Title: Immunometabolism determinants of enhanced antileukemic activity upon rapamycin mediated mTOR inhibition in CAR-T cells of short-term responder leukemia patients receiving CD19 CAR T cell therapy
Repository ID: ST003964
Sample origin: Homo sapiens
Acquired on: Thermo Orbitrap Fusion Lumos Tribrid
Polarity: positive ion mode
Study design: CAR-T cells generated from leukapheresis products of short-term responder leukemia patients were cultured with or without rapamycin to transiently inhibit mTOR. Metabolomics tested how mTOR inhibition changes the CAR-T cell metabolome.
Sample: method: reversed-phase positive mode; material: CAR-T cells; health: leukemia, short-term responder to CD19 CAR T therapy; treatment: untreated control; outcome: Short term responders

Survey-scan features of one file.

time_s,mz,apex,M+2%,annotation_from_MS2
66,670.922,4.1e6,-,
66,738.910,3.9e6,-,
66,730.923,3.9e6,-,
66,696.929,3.9e6,-,
66,598.837,3.8e6,-,
66,530.849,3.8e6,-,
66,594.948,3.8e6,-,
66,764.917,3.7e6,-,
66,962.944,3.6e6,-,
66,828.807,3.5e6,-,
66,560.954,3.3e6,-,
66,840.891,3.3e6,-,
66,798.910,3.2e6,-,
66,874.885,3.2e6,-,
66,602.935,3.1e6,-,
66,866.897,2.9e6,-,
66,910.930,2.9e6,-,
66,964.781,2.9e6,-,
66,326.887,2.8e6,-,
66,900.891,2.5e6,-,
66,678.909,2.5e6,-,
67,351.057,3.6e7,4,
67,277.062,3.2e7,9,
67,419.045,3.0e7,-,
67,623.007,2.1e7,6,
67,555.020,2.1e7,-,
67,487.032,2.0e7,-,
67,690.994,1.3e7,-,
67,758.982,1.2e7,-,
67,638.981,7.2e6,-,
67,435.019,6.1e6,-,
67,570.993,5.0e6,-,
67,503.006,4.5e6,-,
67,774.956,4.0e6,-,
67,706.968,3.8e6,-,
67,730.811,3.7e6,-,
67,624.845,3.3e6,-,
67,842.943,3.2e6,-,
67,554.856,2.7e6,-,
67,478.881,2.5e6,-,
67,798.799,2.4e6,-,
67,815.100,2.2e6,-,
68,261.088,2.3e8,4,C8H18N2O4S [M+Na]+
68,283.070,1.2e8,4,
68,299.044,3.3e7,9,
68,300.905,8.3e6,-,
68,367.031,6.6e6,-,
68,436.880,5.6e6,-,
68,594.837,4.1e6,-,
68,662.824,3.7e6,-,
68,526.849,3.5e6,-,
68,368.892,3.4e6,-,
68,509.923,3.0e6,-,
68,572.855,2.3e6,-,
68,203.053,4.9e7,-,
68,164.930,2.9e7,-,
68,206.055,2.0e7,-,
68,280.092,1.6e7,-,C8H20NO6P [M+Na]+
68,175.119,1.6e7,-,
68,232.918,1.0e7,-,
68,169.986,1.0e7,-,
68,219.027,9.0e6,-,
68,543.150,8.4e6,-,
68,216.923,8.3e6,-,
68,180.904,6.3e6,-,
68,521.169,5.0e6,-,
68,228.037,4.4e6,-,
68,104.107,4.0e6,-,
68,425.011,3.8e6,-,
68,430.066,3.6e6,-,
68,191.040,2.8e6,-,
68,214.006,2.3e6,-,
69,239.106,2.3e8,4,4-(2-Hydroxyethyl)-1-piperazineethanesulfonic acid; C8H18N2O4S [M+H]+
69,142.948,2.7e7,-,
69,403.029,1.5e7,-,
69,148.004,1.2e7,-,
69,499.186,9.6e6,-,
69,522.987,9.2e6,-,
69,147.076,8.0e6,-,
69,284.889,5.1e6,-,
69,289.945,5.0e6,-,
69,501.006,4.5e6,-,
69,222.889,4.4e6,-,
69,381.047,4.0e6,-,
69,642.946,3.8e6,-,
69,169.058,3.6e6,-,
69,341.028,3.3e6,-,
69,409.903,2.8e6,-,
69,408.085,2.8e6,-,
69,134.045,2.5e6,-,
69,158.922,2.3e6,-,
69,155.043,2.3e6,-,
69,262.907,1.2e7,-,
69,477.204,1.2e7,-,
69,170.042,7.1e6,-,
69,382.866,6.5e6,-,
69,192.024,4.9e6,-,
69,120.966,2.9e6,-,
69,278.881,2.7e6,-,
69,311.983,2.4e6,-,
